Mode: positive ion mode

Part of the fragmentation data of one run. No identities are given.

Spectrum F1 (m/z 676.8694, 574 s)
│ mass │ rel_int │
│ 200.951 │ 38 │
│ 226.949 │ 37 │
│ 270.982 │ 30 │
│ 302.149 │ 32 │
│ 336.927 │ 100 │
│ 337.949 │ 44 │
│ 356.290 │ 34 │
│ 357.290 │ 43 │
│ 369.250 │ 33 │
│ 378.907 │ 32 │
│ 388.356 │ 35 │
│ 403.950 │ 32 │
│ 404.916 │ 96 │
│ 413.267 │ 34 │
│ 472.916 │ 39 │
│ 473.913 │ 32 │
│ 541.888 │ 40 │
│ 578.295 │ 33 │

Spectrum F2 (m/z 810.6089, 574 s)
│ mass │ rel_int │
│ 129.072 │ 41 │
│ 150.129 │ 40 │
│ 184.074 │ 53 │
│ 200.951 │ 57 │
│ 207.999 │ 71 │
│ 226.952 │ 100 │
│ 265.967 │ 76 │
│ 282.983 │ 42 │
│ 336.940 │ 59 │
│ 362.936 │ 50 │
│ 363.923 │ 40 │
│ 381.308 │ 45 │
│ 404.927 │ 60 │
│ 538.936 │ 43 │
│ 540.876 │ 41 │
│ 558.840 │ 41 │
│ 570.274 │ 52 │
│ 741.513 │ 43 │

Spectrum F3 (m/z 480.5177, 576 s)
│ mass │ rel_int │
│ 208.209 │ 18 │
│ 208.944 │ 15 │
│ 218.916 │ 24 │
│ 226.957 │ 18 │
│ 275.078 │ 18 │
│ 284.915 │ 16 │
│ 300.919 │ 16 │
│ 307.126 │ 17 │
│ 342.276 │ 18 │
│ 366.109 │ 15 │
│ 412.854 │ 15 │
│ 413.277 │ 21 │
│ 430.843 │ 18 │
│ 441.299 │ 16 │
│ 464.442 │ 16 │
│ 477.272 │ 15 │
│ 478.442 │ 19 │
│ 480.517 │ 100 │

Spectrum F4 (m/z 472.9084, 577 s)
│ mass │ rel_int │
│ 132.992 │ 47 │
│ 134.999 │ 37 │
│ 140.967 │ 46 │
│ 158.965 │ 28 │
│ 174.950 │ 27 │
│ 197.993 │ 23 │
│ 200.956 │ 100 │
│ 202.998 │ 29 │
│ 214.116 │ 23 │
│ 218.139 │ 34 │
│ 265.949 │ 27 │
│ 268.020 │ 35 │
│ 279.036 │ 17 │
│ 291.129 │ 39 │
│ 294.077 │ 26 │
│ 405.175 │ 29 │
│ 471.256 │ 33 │
│ 471.325 │ 39 │

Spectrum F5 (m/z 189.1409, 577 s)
│ mass │ rel_int │
│ 91.059 │ 27 │
│ 103.898 │ 26 │
│ 119.074 │ 24 │
│ 132.067 │ 24 │
│ 134.097 │ 100 │
│ 135.101 │ 46 │
│ 144.082 │ 15 │
│ 145.094 │ 24 │
│ 148.106 │ 21 │
│ 149.122 │ 43 │
│ 150.126 │ 31 │
│ 151.191 │ 20 │
│ 160.096 │ 25 │
│ 172.973 │ 12 │

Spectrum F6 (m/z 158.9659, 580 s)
│ mass │ rel_int │
│ 119.067 │ 38 │
│ 131.067 │ 39 │
│ 144.082 │ 53 │
│ 145.074 │ 94 │
│ 146.086 │ 100 │

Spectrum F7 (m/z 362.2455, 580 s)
│ mass │ rel_int │
│ 90.971 │ 5 │
│ 144.079 │ 13 │
│ 158.966 │ 48 │
│ 158.987 │ 6 │
│ 191.073 │ 8 │
│ 218.042 │ 8 │
│ 222.040 │ 1 │
│ 226.954 │ 11 │
│ 230.061 │ 31 │
│ 233.084 │ 11 │
│ 237.106 │ 12 │
│ 240.057 │ 8 │
│ 242.053 │ 11 │
│ 300.884 │ 8 │
│ 346.220 │ 8 │
│ 362.246 │ 100 │

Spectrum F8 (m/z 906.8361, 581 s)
│ mass │ rel_int │
│ 129.992 │ 49 │
│ 226.956 │ 100 │
│ 324.010 │ 34 │
│ 362.927 │ 42 │
│ 429.332 │ 37 │
│ 457.205 │ 35 │
│ 547.540 │ 34 │
│ 566.897 │ 41 │
│ 617.909 │ 43 │
│ 618.720 │ 37 │
│ 634.883 │ 34 │
│ 728.268 │ 40 │
│ 735.272 │ 35 │
│ 773.749 │ 36 │
│ 783.912 │ 43 │
│ 785.155 │ 40 │
│ 837.666 │ 37 │
│ 902.649 │ 49 │

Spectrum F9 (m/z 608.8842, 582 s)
│ mass │ rel_int │
│ 174.939 │ 16 │
│ 200.957 │ 100 │
│ 204.068 │ 19 │
│ 226.955 │ 31 │
│ 235.909 │ 16 │
│ 265.968 │ 24 │
│ 269.028 │ 18 │
│ 283.271 │ 16 │
│ 334.977 │ 20 │
│ 429.398 │ 20 │
│ 430.876 │ 16 │
│ 447.112 │ 17 │
│ 475.205 │ 19 │
│ 516.838 │ 16 │
│ 534.767 │ 16 │
│ 538.488 │ 18 │
│ 542.346 │ 22 │
│ 556.856 │ 16 │

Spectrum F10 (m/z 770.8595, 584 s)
│ mass │ rel_int │
│ 116.998 │ 23 │
│ 158.964 │ 44 │
│ 184.077 │ 28 │
│ 226.954 │ 100 │
│ 227.958 │ 26 │
│ 228.961 │ 26 │
│ 294.949 │ 44 │
│ 357.298 │ 25 │
│ 358.288 │ 23 │
│ 362.929 │ 50 │
│ 413.267 │ 42 │
│ 425.066 │ 25 │
│ 430.920 │ 56 │
│ 431.930 │ 29 │
│ 441.198 │ 23 │
│ 522.823 │ 25 │
│ 652.723 │ 25 │
│ 740.765 │ 24 │

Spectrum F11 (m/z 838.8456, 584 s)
│ mass │ rel_int │
│ 106.949 │ 12 │
│ 158.966 │ 13 │
│ 184.075 │ 13 │
│ 226.954 │ 100 │
│ 242.934 │ 18 │
│ 362.930 │ 40 │
│ 363.928 │ 21 │
│ 364.929 │ 18 │
│ 430.917 │ 58 │
│ 467.525 │ 12 │
│ 486.885 │ 14 │
│ 498.905 │ 15 │
│ 612.385 │ 13 │
│ 614.850 │ 12 │
│ 633.450 │ 14 │
│ 636.464 │ 13 │
│ 701.762 │ 14 │
│ 795.551 │ 12 │

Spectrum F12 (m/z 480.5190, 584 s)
│ mass │ rel_int │
│ 107.968 │ 11 │
│ 116.109 │ 11 │
│ 140.981 │ 10 │
│ 162.946 │ 9 │
│ 193.084 │ 10 │
│ 208.950 │ 10 │
│ 228.227 │ 11 │
│ 256.254 │ 8 │
│ 258.261 │ 8 │
│ 264.274 │ 8 │
│ 266.095 │ 11 │
│ 271.115 │ 14 │
│ 322.878 │ 18 │
│ 343.149 │ 12 │
│ 346.234 │ 12 │
│ 438.173 │ 12 │
│ 455.190 │ 10 │
│ 480.516 │ 100 │
